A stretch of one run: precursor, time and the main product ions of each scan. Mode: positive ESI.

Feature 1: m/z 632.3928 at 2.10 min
101.1068; 17 / 102.1288; 470 / 143.1541; 26 / 321.0298; 76 / 377.0931; 155 / 433.1557; 127 / 489.2183; 127 / 506.2388; 19 / 532.2936; 15 / 569.2319; 638 / 632.3928; 999

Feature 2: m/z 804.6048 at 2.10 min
133.0858; 37 / 177.1103; 35 / 547.3297; 82 / 569.2277; 39 / 591.3575; 108 / 631.3817; 13 / 632.3915; 103 / 760.5781; 534 / 787.5768; 17 / 804.6042; 999

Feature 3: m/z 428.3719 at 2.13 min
85.0295; 52 / 195.1225; 122 / 369.3040; 33 / 377.3247; 200 / 394.3522; 125 / 399.3088; 999 / 428.3740; 780

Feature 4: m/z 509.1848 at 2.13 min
239.1495; 105 / 421.3548; 86 / 428.3709; 22 / 438.3802; 163 / 443.2363; 21 / 443.3349; 999 / 509.1850; 167

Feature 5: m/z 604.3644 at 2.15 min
74.0984; 61 / 419.1837; 23 / 531.2734; 67 / 553.2587; 999 / 601.3295; 130 / 604.3630; 252

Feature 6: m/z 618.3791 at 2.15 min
88.1133; 270 / 531.2752; 32 / 553.2580; 261 / 601.3272; 44 / 604.3661; 111 / 618.3799; 999

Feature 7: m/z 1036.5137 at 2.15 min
119.0861; 25 / 397.2028; 30 / 531.2748; 508 / 548.3018; 287 / 553.2541; 155 / 604.3646; 64 / 618.3799; 999 / 1036.5140; 238

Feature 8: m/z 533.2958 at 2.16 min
119.0858; 999 / 120.0891; 471 / 121.0926; 92 / 133.0652; 235 / 134.0681; 107 / 135.0774; 58 / 235.1491; 59 / 236.1542; 27 / 237.1639; 192 / 263.1299; 50 / 264.1314; 44 / 265.1359; 36 / 279.1226; 43 / 297.1321; 29 / 307.1191; 30 / 308.1207; 26 / 309.1294; 68 / 398.2039; 47 / 399.2127; 100 / 412.1835; 51 / 413.1904; 99 / 474.2680; 90

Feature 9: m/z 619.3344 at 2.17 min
88.1132; 314 / 89.1164; 53 / 119.0861; 60 / 133.0648; 20 / 237.1645; 30 / 263.1274; 23 / 397.2020; 35 / 399.2099; 28 / 413.1889; 26 / 474.2679; 30 / 531.2747; 181 / 532.2764; 23 / 533.2793; 999

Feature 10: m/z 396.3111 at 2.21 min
195.1240; 24 / 196.1282; 30 / 197.1257; 21 / 203.1781; 25 / 269.2279; 42 / 287.2390; 68 / 295.1939; 185 / 302.1441; 199 / 302.2135; 129 / 302.3022; 21 / 313.2054; 999 / 331.2142; 520 / 336.2199; 55 / 354.2316; 32 / 355.2152; 112 / 355.2511; 30 / 373.2267; 71 / 379.2884; 90 / 379.3345; 29 / 396.3152; 47

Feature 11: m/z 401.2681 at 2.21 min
269.2254; 20 / 287.2391; 43 / 295.1941; 64 / 302.1465; 83 / 302.2162; 50 / 313.2036; 839 / 331.2169; 509 / 333.2836; 20 / 336.2239; 44 / 354.2344; 30 / 355.2201; 65 / 355.2505; 20 / 373.2323; 59 / 379.2856; 43 / 379.3303; 19 / 396.2465; 23 / 396.2780; 45 / 396.3161; 22 / 396.3619; 21 / 401.2658; 999

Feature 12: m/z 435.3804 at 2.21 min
59.0630; 95 / 229.0018; 22 / 287.2342; 21 / 295.2000; 27 / 302.1443; 54 / 302.2151; 40 / 313.2054; 470 / 331.2151; 256 / 336.2248; 29 / 355.2139; 21 / 355.2472; 45 / 373.2248; 28 / 373.2591; 23 / 379.3237; 31 / 396.2681; 24 / 401.2192; 25 / 401.2650; 999 / 401.3172; 93 / 401.3874; 21

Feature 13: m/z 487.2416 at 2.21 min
59.0619; 29 / 217.0970; 24 / 229.0013; 43 / 235.1082; 47 / 281.0725; 29 / 287.2319; 30 / 302.1443; 42 / 302.2204; 34 / 313.2043; 387 / 331.2164; 204 / 336.2261; 29 / 353.2398; 39 / 355.2122; 37 / 396.2534; 26 / 401.2633; 999 / 401.3204; 26 / 435.1544; 26 / 435.2474; 48 / 435.2898; 47 / 435.3263; 108 / 435.3716; 152 / 435.4009; 37

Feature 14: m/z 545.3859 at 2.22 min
59.0638; 23 / 217.0991; 32 / 219.0494; 19 / 235.1084; 35 / 281.0709; 50 / 287.2320; 22 / 313.2050; 193 / 331.2158; 117 / 336.2205; 21 / 355.2573; 24 / 373.2611; 30 / 401.2646; 490 / 401.3183; 45 / 435.1755; 46 / 435.2839; 29 / 435.3242; 41 / 435.3773; 52 / 435.3963; 26 / 487.2259; 245 / 487.2950; 31 / 487.3607; 178 / 545.3879; 999

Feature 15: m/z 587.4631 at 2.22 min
59.0632; 35 / 313.2048; 74 / 331.2114; 51 / 373.2374; 24 / 401.2661; 262 / 435.3303; 21 / 435.3682; 56 / 487.2377; 181 / 487.3049; 27 / 487.3644; 114 / 545.2942; 69 / 545.3884; 999

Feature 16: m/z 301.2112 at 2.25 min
121.0285; 76 / 149.0233; 999 / 205.0863; 25 / 279.1590; 29 / 301.2118; 420

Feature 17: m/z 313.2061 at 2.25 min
91.0555; 102 / 149.0235; 345 / 205.0856; 46 / 301.1415; 999 / 301.2115; 732 / 313.2052; 63

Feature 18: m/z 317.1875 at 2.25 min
149.0234; 237 / 205.0839; 66 / 299.2575; 22 / 300.1959; 24 / 301.1403; 999 / 301.2123; 630 / 313.1361; 38 / 313.1553; 36 / 313.2046; 92 / 313.2333; 21 / 313.2729; 22 / 317.1918; 155

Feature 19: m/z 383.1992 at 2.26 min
83.0511; 39 / 119.0861; 86 / 147.0807; 20 / 147.1149; 46 / 159.0207; 20 / 195.0465; 18 / 211.0514; 31 / 215.0889; 19 / 301.1398; 77 / 301.2109; 80 / 313.2044; 196 / 323.1805; 22 / 327.1328; 27 / 331.2152; 110 / 333.2939; 44 / 333.3131; 22 / 350.3255; 37 / 355.2254; 24 / 355.2811; 776 / 373.2228; 51 / 383.1980; 999

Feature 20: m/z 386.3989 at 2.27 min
119.0851; 16 / 147.1171; 17 / 211.0527; 27 / 298.3488; 15 / 301.1419; 49 / 301.2141; 44 / 313.2086; 61 / 319.2628; 28 / 323.1814; 16 / 327.1380; 19 / 331.2184; 41 / 333.3033; 33 / 355.2819; 321 / 369.3000; 16 / 383.1989; 610 / 383.2737; 12 / 383.3307; 103 / 386.3994; 999

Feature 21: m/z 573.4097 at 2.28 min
313.2074; 87 / 331.2137; 47 / 341.3041; 26 / 386.3988; 22 / 391.2859; 40 / 473.2664; 59 / 487.2782; 431 / 534.2952; 59 / 546.3520; 999 / 551.2385; 60 / 551.3149; 23 / 551.3492; 28 / 551.3727; 22 / 551.4346; 79 / 573.4170; 176

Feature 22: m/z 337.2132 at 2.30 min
59.0633; 730 / 221.1201; 24 / 276.1986; 22 / 279.1006; 21 / 283.2622; 36 / 294.2074; 26 / 300.2538; 26 / 300.2906; 158 / 311.1664; 57 / 311.2559; 999 / 314.2084; 30 / 332.2179; 22 / 337.2100; 80

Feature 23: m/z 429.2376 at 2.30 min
59.0624; 101 / 221.1181; 47 / 279.0943; 32 / 283.2653; 35 / 294.2094; 22 / 300.2864; 154 / 311.1192; 23 / 311.1469; 42 / 311.2143; 23 / 311.2560; 999 / 311.3192; 52 / 314.2097; 75 / 332.2172; 57 / 337.0941; 34 / 337.1314; 42 / 337.1626; 64 / 337.2278; 393 / 337.2747; 132 / 337.3081; 21 / 412.1801; 60 / 412.3483; 22 / 429.2416; 678

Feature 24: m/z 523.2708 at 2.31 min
59.0625; 422 / 132.1384; 32 / 235.1471; 56 / 279.0927; 48 / 300.2816; 29 / 300.2968; 56 / 311.2552; 579 / 311.2895; 31 / 313.2064; 30 / 314.2053; 35 / 337.1224; 29 / 337.1574; 36 / 337.2255; 240 / 337.2714; 54 / 337.3133; 35 / 370.3058; 33 / 412.1799; 93 / 429.2411; 999 / 429.3178; 207 / 429.3771; 614 / 463.2973; 51 / 523.2714; 963

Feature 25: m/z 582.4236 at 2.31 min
59.0611; 51 / 184.0724; 150 / 235.1565; 31 / 300.2921; 32 / 301.1448; 33 / 304.1508; 39 / 311.2596; 207 / 327.2128; 44 / 337.1671; 39 / 337.2139; 39 / 337.2356; 44 / 337.2734; 47 / 429.2410; 397 / 429.3095; 153 / 429.3768; 172 / 463.3032; 53 / 523.1823; 36 / 523.1996; 55 / 523.2759; 803 / 523.3373; 499 / 523.4009; 30 / 524.3721; 999

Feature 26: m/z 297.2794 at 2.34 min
59.0660; 27 / 149.0225; 999 / 149.0951; 41 / 150.0249; 240 / 167.0367; 20 / 189.1275; 134 / 204.1468; 26 / 206.0888; 29 / 280.1595; 58 / 289.2535; 247 / 297.2756; 30

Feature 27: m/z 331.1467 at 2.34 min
91.0547; 85 / 92.0593; 79 / 147.0777; 131 / 149.0233; 881 / 150.0275; 462 / 189.1264; 224 / 205.0853; 85 / 205.1043; 75 / 206.0882; 100 / 220.1243; 927 / 234.1396; 89 / 235.1465; 993 / 236.1230; 169 / 251.1447; 142 / 280.1576; 87 / 289.2605; 918 / 297.1612; 105 / 297.2384; 110 / 300.2688; 100 / 306.2906; 101 / 314.1469; 174 / 331.1454; 999

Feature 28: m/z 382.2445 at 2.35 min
87.0446; 60 / 115.0775; 84 / 149.0225; 361 / 150.0275; 204 / 205.1008; 155 / 219.1767; 58 / 220.1244; 999 / 223.1470; 67 / 225.0687; 113 / 234.1384; 77 / 235.1492; 895 / 236.1099; 146 / 251.1446; 144 / 280.1571; 57 / 289.2009; 67 / 289.2686; 537 / 297.2491; 60 / 314.1577; 58 / 331.1451; 746 / 331.2094; 255 / 331.2502; 59 / 347.2447; 81

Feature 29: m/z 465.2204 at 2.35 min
119.0845; 24 / 135.0800; 37 / 220.1236; 87 / 223.1480; 32 / 235.1477; 180 / 237.1644; 29 / 281.1358; 31 / 301.1407; 64 / 331.1460; 155 / 331.2085; 50 / 413.2036; 20 / 413.2650; 999 / 413.3268; 21 / 415.2118; 174

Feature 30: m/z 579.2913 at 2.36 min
133.0858; 68 / 177.1120; 53 / 283.1777; 23 / 301.1416; 137 / 327.2020; 497 / 523.4214; 111 / 524.3687; 85 / 540.4482; 999 / 579.2891; 25

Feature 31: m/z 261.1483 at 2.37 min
56.9729; 54 / 98.9742; 133 / 141.0044; 85 / 178.0065; 95 / 178.0413; 24 / 179.0982; 275 / 205.0973; 77 / 220.1254; 883 / 235.1497; 298 / 235.1670; 999 / 235.1944; 137

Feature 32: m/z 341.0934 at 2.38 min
59.0613; 181 / 91.0589; 64 / 177.0446; 30 / 179.1053; 375 / 195.0078; 94 / 196.0261; 31 / 201.0796; 95 / 205.1155; 160 / 220.1248; 515 / 226.1777; 67 / 235.1636; 999 / 235.1781; 201 / 235.1930; 101 / 261.1118; 326 / 261.1357; 109 / 261.2167; 145

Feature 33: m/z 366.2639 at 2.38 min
88.1128; 639 / 235.1673; 41 / 301.1397; 104 / 341.0926; 24 / 342.3737; 999 / 366.2641; 52

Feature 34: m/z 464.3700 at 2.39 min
74.0965; 71 / 129.0579; 45 / 147.0661; 109 / 177.1090; 24 / 235.1806; 21 / 241.1774; 48 / 259.1913; 116 / 301.1388; 98 / 325.1967; 25 / 341.0891; 26 / 342.3723; 999 / 366.2480; 80 / 366.2701; 41 / 366.3034; 27 / 371.3174; 342 / 388.2426; 38 / 388.3333; 51 / 388.4090; 38 / 464.3695; 32

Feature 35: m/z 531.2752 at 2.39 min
119.0857; 309 / 133.0639; 93 / 133.0855; 60 / 177.1128; 69 / 239.1511; 28 / 263.1305; 29 / 283.1756; 634 / 307.1157; 24 / 397.2022; 40 / 411.1840; 22 / 479.3943; 184 / 492.3423; 184 / 496.4214; 999 / 531.2739; 381

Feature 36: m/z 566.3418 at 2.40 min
119.0845; 54 / 133.0641; 56 / 177.1077; 30 / 184.0747; 22 / 235.1455; 27 / 263.1301; 55 / 279.1170; 23 / 283.1744; 397 / 307.1180; 45 / 397.1976; 66 / 411.1955; 50 / 425.3246; 48 / 455.1429; 26 / 479.3960; 176 / 492.3416; 195 / 496.4204; 999 / 525.2138; 20 / 531.2712; 603 / 531.3878; 20 / 531.4288; 34 / 566.3434; 73

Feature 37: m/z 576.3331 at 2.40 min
184.0734; 25 / 243.1055; 24 / 283.1742; 382 / 307.1236; 45 / 395.1813; 43 / 397.1989; 66 / 411.1740; 42 / 425.3258; 77 / 455.1376; 115 / 479.3937; 181 / 492.3500; 203 / 496.4241; 999 / 510.3500; 46 / 525.2237; 33 / 531.2761; 667 / 531.3632; 28 / 531.4003; 28 / 531.4379; 36 / 566.3495; 199 / 566.3848; 25 / 566.4936; 31 / 576.3325; 27

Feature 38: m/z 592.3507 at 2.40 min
59.0632; 49 / 263.1277; 61 / 283.1782; 298 / 307.1182; 47 / 397.2050; 63 / 411.1780; 83 / 425.3319; 41 / 455.1366; 82 / 479.3682; 62 / 479.3853; 85 / 479.4155; 89 / 492.3427; 231 / 496.4239; 999 / 510.3498; 40 / 525.2169; 63 / 531.2766; 785 / 548.3372; 36 / 566.3478; 136 / 566.4321; 95 / 566.5078; 40 / 576.3282; 168 / 592.3424; 147

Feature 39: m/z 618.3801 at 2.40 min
88.1121; 217 / 283.1769; 261 / 397.1991; 69 / 411.1828; 135 / 425.3225; 109 / 479.3875; 202 / 492.3380; 157 / 492.3608; 63 / 496.4187; 999 / 525.2194; 65 / 531.2786; 869 / 534.3660; 73 / 566.3436; 146 / 566.3999; 95 / 566.4291; 110 / 566.4516; 90 / 576.3057; 61 / 592.3174; 76 / 592.3513; 157 / 592.3802; 95 / 592.4595; 73 / 618.3799; 397

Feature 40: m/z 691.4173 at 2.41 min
263.1312; 40 / 283.1743; 122 / 301.1424; 374 / 307.1106; 35 / 411.1786; 42 / 413.2637; 999 / 425.3161; 33 / 455.1377; 51 / 479.3905; 82 / 492.3383; 117 / 496.4187; 482 / 510.3402; 34 / 531.2773; 409 / 566.3464; 46 / 576.3041; 30 / 576.3207; 49 / 592.3373; 47 / 592.3630; 70 / 618.3795; 306 / 618.4707; 43 / 618.5173; 29 / 691.4213; 309

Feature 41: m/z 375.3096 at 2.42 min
57.0725; 63 / 123.1182; 62 / 133.0655; 58 / 135.1046; 52 / 149.1333; 68 / 152.0630; 68 / 153.0675; 62 / 159.1215; 56 / 165.1327; 57 / 168.0666; 43 / 174.9931; 128 / 228.0948; 84 / 233.0310; 68 / 233.0487; 51 / 327.0056; 80 / 327.0580; 60 / 327.0809; 370 / 327.0941; 120 / 327.2009; 60 / 327.2307; 575 / 327.3133; 201 / 357.3012; 999

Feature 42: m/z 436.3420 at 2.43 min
149.0215; 999 / 165.0638; 21 / 167.0330; 139 / 279.1575; 120 / 327.0922; 29 / 391.2852; 527 / 391.3362; 28 / 411.1705; 328 / 411.2707; 36 / 411.3030; 53 / 436.3476; 84

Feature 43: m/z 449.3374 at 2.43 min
59.0625; 999 / 149.0248; 84 / 167.0348; 22 / 279.1610; 42 / 391.2826; 192 / 411.1772; 133 / 411.2025; 44 / 411.3050; 25 / 436.3591; 32 / 449.3351; 277

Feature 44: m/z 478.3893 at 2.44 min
88.1132; 779 / 177.1122; 38 / 195.1197; 54 / 239.1488; 822 / 283.1736; 44 / 391.2814; 27 / 435.3669; 511 / 449.3390; 73 / 452.3952; 999 / 468.3011; 21 / 468.3214; 37 / 468.3901; 76 / 478.3904; 216

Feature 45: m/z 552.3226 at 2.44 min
88.1125; 51 / 235.1479; 21 / 239.1453; 24 / 310.3135; 33 / 331.1500; 41 / 341.3064; 402 / 421.2703; 35 / 435.3780; 33 / 452.3972; 120 / 464.3131; 138 / 478.3997; 21 / 482.3253; 656 / 545.3089; 21 / 545.4009; 999 / 552.3233; 87

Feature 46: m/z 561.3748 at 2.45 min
59.0625; 105 / 235.1507; 32 / 239.1473; 30 / 310.3033; 22 / 331.1448; 41 / 341.3077; 368 / 435.3660; 65 / 452.3982; 122 / 464.3145; 154 / 468.3903; 22 / 478.3874; 35 / 482.3262; 574 / 545.2964; 22 / 545.4015; 999 / 552.3288; 145 / 552.3755; 31 / 552.4200; 29 / 561.3799; 234

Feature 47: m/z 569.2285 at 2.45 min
59.0633; 21 / 235.1464; 41 / 310.3112; 31 / 331.1455; 54 / 341.3028; 221 / 341.3268; 40 / 421.2900; 25 / 435.3697; 73 / 452.3951; 137 / 464.3177; 151 / 465.2265; 33 / 482.3250; 673 / 545.1421; 27 / 545.2422; 22 / 545.4011; 999 / 545.4598; 33 / 552.3250; 129 / 552.3795; 36 / 552.4112; 34 / 561.2888; 324 / 561.3294; 48 / 561.3808; 550

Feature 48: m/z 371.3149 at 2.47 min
59.0630; 82 / 111.0442; 45 / 129.0548; 108 / 147.0635; 62 / 149.0237; 98 / 205.0794; 44 / 256.2620; 143 / 259.1862; 34 / 279.0988; 29 / 301.1415; 999 / 301.2085; 29 / 313.1385; 54 / 313.2387; 35 / 313.2681; 31 / 337.1689; 63 / 337.2158; 56 / 337.2406; 36 / 337.2770; 45 / 337.2980; 54 / 371.3167; 69

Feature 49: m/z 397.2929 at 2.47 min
119.0874; 313 / 129.0581; 21 / 133.0631; 40 / 135.0807; 22 / 147.0644; 55 / 149.0233; 49 / 256.2654; 138 / 259.2001; 68 / 263.1318; 41 / 300.1910; 22 / 301.1394; 999 / 313.1353; 44 / 321.2780; 28 / 337.2090; 75 / 337.2375; 43 / 337.2651; 46 / 337.2903; 101 / 371.2055; 105 / 371.2519; 48 / 371.3157; 160 / 397.2955; 689

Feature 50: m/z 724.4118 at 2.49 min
88.1135; 187 / 659.2896; 27 / 675.2620; 20 / 695.3608; 659 / 724.4116; 999

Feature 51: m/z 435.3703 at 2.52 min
149.0225; 999 / 150.0260; 28 / 205.0826; 86 / 205.1083; 28 / 209.0817; 45 / 235.1460; 30 / 235.1521; 33 / 239.1518; 76 / 239.2205; 78 / 279.0768; 49 / 279.1617; 57 / 291.2145; 26 / 313.2766; 55 / 314.1613; 34 / 331.2074; 102 / 331.2682; 49 / 349.3134; 43 / 366.3304; 81 / 367.2742; 110 / 384.3441; 240 / 384.3727; 68 / 435.3656; 61

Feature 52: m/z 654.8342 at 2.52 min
337.0229; 35 / 393.0876; 35 / 469.1165; 21 / 525.1795; 114 / 526.1834; 39 / 581.2422; 427 / 582.2465; 191 / 637.3050; 999 / 638.3094; 677

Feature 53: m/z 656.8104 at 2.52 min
337.0232; 84 / 393.0869; 76 / 469.1176; 45 / 525.1804; 209 / 526.1796; 95 / 527.1858; 22 / 581.2432; 632 / 582.2473; 340 / 583.2473; 94 / 637.3061; 999 / 638.3109; 461 / 639.3134; 286 / 640.3139; 47 / 654.3320; 121

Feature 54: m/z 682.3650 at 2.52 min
337.0276; 29 / 393.0843; 45 / 469.1211; 23 / 525.1858; 132 / 526.1873; 55 / 527.1851; 48 / 581.2422; 527 / 582.2472; 165 / 583.2541; 166 / 584.2590; 23 / 637.3068; 999 / 638.3092; 227 / 639.3087; 416 / 640.3162; 85 / 654.3289; 89 / 655.3320; 22 / 656.3335; 50 / 659.2889; 990 / 682.3646; 620

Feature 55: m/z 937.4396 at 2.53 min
219.1729; 31 / 301.1408; 392 / 525.1794; 46 / 581.2445; 224 / 582.2400; 22 / 583.2431; 25 / 583.3813; 62 / 584.3871; 32 / 637.3043; 517 / 638.3096; 91 / 639.3112; 53 / 654.3297; 50 / 659.2865; 913 / 682.3657; 179 / 738.4205; 999 / 937.4396; 810

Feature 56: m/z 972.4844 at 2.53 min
581.2413; 122 / 637.3035; 999 / 638.3107; 205 / 654.3306; 405 / 655.3348; 70 / 656.8078; 21 / 659.2881; 66 / 738.4206; 36 / 937.4415; 53 / 972.4783; 168

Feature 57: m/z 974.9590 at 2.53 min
525.1818; 21 / 581.2432; 172 / 582.2427; 32 / 637.3046; 999 / 638.3095; 186 / 639.3066; 24 / 654.3325; 138 / 655.3360; 33 / 659.2855; 261 / 660.2868; 48 / 972.4791; 92 / 972.9823; 48 / 974.9575; 57

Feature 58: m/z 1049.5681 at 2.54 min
413.2659; 430 / 413.3192; 170 / 581.2398; 152 / 582.2475; 28 / 637.3060; 684 / 638.3076; 163 / 639.3137; 34 / 640.3157; 22 / 654.3295; 60 / 659.2874; 999 / 660.2943; 118 / 972.4780; 138 / 972.9820; 66 / 974.9551; 105 / 975.4542; 51 / 1049.5642; 950

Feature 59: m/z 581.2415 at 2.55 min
195.1219; 101 / 301.1441; 24 / 337.0251; 78 / 391.3386; 177 / 393.0877; 50 / 408.3667; 99 / 413.2614; 73 / 413.3235; 814 / 469.1182; 35 / 525.1800; 175 / 581.2426; 999

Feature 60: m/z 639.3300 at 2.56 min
337.0208; 123 / 338.0269; 38 / 339.0267; 30 / 391.3423; 58 / 393.0868; 82 / 394.0919; 35 / 395.0929; 37 / 408.3689; 51 / 413.2675; 99 / 413.3239; 342 / 469.1205; 51 / 470.1235; 25 / 471.1237; 29 / 525.1829; 234 / 526.1860; 98 / 527.1863; 201 / 581.2443; 999 / 582.2458; 205 / 583.2501; 911 / 622.3093; 131

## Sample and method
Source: Mus musculus
Material: retinal tissue
Genotype: wild type
Time: 1 year old
Title: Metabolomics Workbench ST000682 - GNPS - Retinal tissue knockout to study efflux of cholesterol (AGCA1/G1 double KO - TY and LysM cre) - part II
